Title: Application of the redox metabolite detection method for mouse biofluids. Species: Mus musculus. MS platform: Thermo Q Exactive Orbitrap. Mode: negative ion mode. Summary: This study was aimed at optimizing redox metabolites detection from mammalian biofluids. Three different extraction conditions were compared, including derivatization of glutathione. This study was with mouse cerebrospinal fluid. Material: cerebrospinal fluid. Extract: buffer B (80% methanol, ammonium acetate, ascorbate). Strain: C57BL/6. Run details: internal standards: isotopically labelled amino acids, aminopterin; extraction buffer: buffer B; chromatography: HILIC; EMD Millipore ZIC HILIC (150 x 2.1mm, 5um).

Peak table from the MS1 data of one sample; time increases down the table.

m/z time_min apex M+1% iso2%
251.096 4.33 1.7e4 - -
424.963 4.33 1.7e4 - -
455.159 4.33 1.7e4 - -
139.001 4.33 1.6e4 - -
149.046 4.35 6.3e4 - -
210.986 4.35 3.3e4 - -
133.051 4.35 2.5e4 - -
443.068 4.35 2.5e4 - -
257.067 4.35 2.0e4 - -
135.056 4.35 1.7e4 - -
240.085 4.37 2.0e4 - -
304.068 4.37 2.0e4 - -
187.061 4.38 2.6e4 - -
327.190 4.38 1.8e4 - -
236.105 4.38 1.8e4 - -
335.062 4.40 6.1e4 - -
182.991 4.40 5.6e4 - -
223.134 4.40 2.7e4 - -
96.970 4.40 1.8e4 - -
86.000 4.43 1.3e5 - -
204.051 4.43 7.5e4 - -
218.031 4.43 4.9e4 - -
172.025 4.43 4.1e4 - -
250.978 4.43 3.5e4 - -
316.951 4.43 3.0e4 - -
206.067 4.43 2.8e4 - -
301.020 4.43 2.4e4 - -
143.035 4.43 2.0e4 - -
94.030 4.43 1.9e4 - -
312.172 4.45 1.0e5 11 -
275.022 4.45 5.8e4 - -
309.174 4.45 5.5e4 - -
353.200 4.45 3.3e4 - -
327.180 4.45 3.1e4 - -
337.206 4.45 2.8e4 - -
321.211 4.45 2.7e4 - -
298.157 4.45 2.1e4 - -
267.144 4.45 1.6e4 - -
216.051 4.45 1.3e5 12 -
215.020 4.45 1.2e5 - -
214.036 4.45 1.0e5 - -
394.965 4.45 2.9e4 - -
260.041 4.45 2.1e4 - -
381.232 4.45 2.0e4 - -
125.061 4.45 1.9e4 - -
221.118 4.45 1.9e4 - -
274.057 4.45 1.8e4 - -
158.018 4.45 1.7e4 - -
250.057 4.48 1.0e5 - -
167.046 4.48 2.5e4 - -
153.092 4.48 2.5e4 - -
268.236 4.48 2.4e4 - -
166.015 4.48 2.2e4 - -
80.012 4.48 1.8e4 - -
142.015 4.50 1.1e5 - -
180.034 4.50 3.3e4 - -
173.082 4.50 2.6e4 - -
188.020 4.50 2.4e4 - -
227.129 4.50 1.8e4 - -
199.134 4.50 1.8e4 - -
135.056 4.50 1.7e4 - -
96.977 4.53 1.3e5 - -
207.139 4.53 2.6e4 - -
163.076 4.53 2.0e4 - -
163.025 4.56 2.5e4 - -
119.035 4.56 2.3e4 - -
240.013 4.56 2.0e4 - -
155.046 4.56 2.0e4 - -
86.025 4.56 1.9e4 - -
191.108 4.56 1.8e4 - -
313.079 4.56 1.7e4 - -
245.030 4.58 1.1e5 - -
166.018 4.58 1.0e5 - -
273.025 4.58 3.2e4 - -
229.035 4.58 3.2e4 - -
146.966 4.58 2.3e4 - -
170.046 4.58 2.1e4 - -
116.960 4.61 5.3e4 - -
249.025 4.61 4.0e4 - -
294.904 4.61 3.2e4 - -
184.968 4.61 3.1e4 - -
149.995 4.61 2.8e4 - -
194.940 4.61 2.5e4 - -
232.925 4.61 2.5e4 - -
490.411 4.61 2.4e4 - -
112.999 4.61 2.1e4 - -
141.019 4.61 2.0e4 - -
221.155 4.61 1.9e4 - -
197.958 4.61 1.9e4 - -
203.020 4.61 1.8e4 - -
140.983 4.61 1.7e4 - -
112.040 4.63 2.5e4 - -
163.040 4.63 1.9e4 - -
78.967 4.63 1.9e4 - -
381.374 4.63 1.8e4 - -
236.174 4.63 1.8e4 - -
108.022 4.63 1.7e4 - -
197.082 4.63 1.6e4 - -
233.191 4.66 2.5e4 - -
220.046 4.66 2.4e4 - -
138.056 4.66 2.3e4 - -
167.038 4.66 2.0e4 - -
113.996 4.68 4.0e4 - -
199.072 4.68 2.7e4 - -
94.984 4.68 2.7e4 - -
77.970 4.68 2.4e4 - -
210.041 4.68 2.1e4 - -
196.029 4.68 2.0e4 - -
173.046 4.68 1.8e4 - -
163.077 4.68 1.8e4 - -
151.077 4.71 2.1e4 - -
94.038 4.71 2.1e4 - -
159.030 4.71 1.8e4 - -
136.974 4.71 1.8e4 - -
236.096 4.71 1.7e4 - -
239.067 4.73 5.5e4 - -
181.014 4.73 7.3e4 - -
294.135 4.73 2.2e4 - -
96.970 4.73 2.0e4 - -
165.997 4.73 1.8e4 - -
116.007 4.73 1.7e4 - -
321.174 4.73 1.7e4 - -
112.052 4.76 1.1e5 - -
130.051 4.76 1.1e5 - -
232.925 4.76 3.8e4 - -
271.018 4.76 3.8e4 - -
212.057 4.76 3.5e4 - -
360.058 4.76 3.4e4 - -
182.989 4.76 2.4e4 - -
167.046 4.76 2.2e4 - -
234.000 4.76 2.2e4 - -
257.925 4.76 1.9e4 - -
96.977 4.78 1.2e5 - -
179.525 4.78 2.1e4 - -
224.028 4.78 1.8e4 - -
170.082 4.78 1.8e4 - -
289.020 4.78 1.7e4 - -
146.966 4.78 1.7e4 - -
211.025 4.81 4.1e4 - -
240.051 4.81 3.0e4 - -
213.143 4.81 2.3e4 - -
139.015 4.81 2.1e4 - -
141.056 4.81 2.0e4 - -
213.150 4.81 1.7e4 - -
372.067 4.81 1.7e4 - -
302.052 4.83 1.8e4 - -
98.025 4.83 9.5e4 - -
316.068 4.83 3.3e4 - -
159.066 4.83 3.0e4 - -
165.075 4.83 2.9e4 - -
153.031 4.83 2.6e4 - -
199.134 4.83 2.6e4 - -
149.995 4.83 2.6e4 - -
155.046 4.83 2.3e4 - -
131.071 4.83 2.1e4 - -
236.078 4.83 2.1e4 - -
153.092 4.83 2.1e4 - -
227.129 4.83 2.1e4 - -
166.044 4.83 2.0e4 - -
156.943 4.83 2.0e4 - -
88.988 4.83 2.0e4 - -
97.030 4.83 1.7e4 - -
116.035 4.86 4.0e4 - -
151.051 4.86 2.9e4 - -
127.040 4.86 2.5e4 - -
280.207 4.86 2.3e4 - -
123.009 4.86 2.1e4 - -
169.014 4.88 3.7e4 - -
93.019 4.88 3.4e4 - -
283.256 4.88 3.2e4 - -
155.071 4.88 3.0e4 - -
167.038 4.88 2.3e4 - -
260.929 4.88 1.9e4 - -
242.176 4.88 1.7e4 - -
137.036 4.91 1.2e5 - -
243.062 4.91 7.0e4 - -
306.058 4.91 5.8e4 - -
291.036 4.91 5.8e4 - -
169.087 4.91 3.9e4 - -
293.051 4.91 2.9e4 - -
142.051 4.91 2.5e4 - -
113.036 4.91 2.3e4 - -
305.037 4.91 2.1e4 - -
145.087 4.91 2.1e4 - -
159.103 4.91 1.9e4 - -
80.012 4.91 1.8e4 - -
173.096 4.93 8.7e4 - -
265.044 4.93 5.0e4 - -
103.999 4.93 3.8e4 - -
156.075 4.93 3.5e4 - -
159.041 4.93 2.9e4 - -
140.035 4.93 2.9e4 - -
213.015 4.93 2.2e4 - -
138.942 4.93 2.1e4 - -
259.076 4.93 1.9e4 - -
183.139 4.93 1.9e4 - -
230.031 4.96 2.3e4 - -
297.280 4.96 2.1e4 - -
86.025 4.96 1.8e4 - -
221.182 4.98 3.1e4 - -
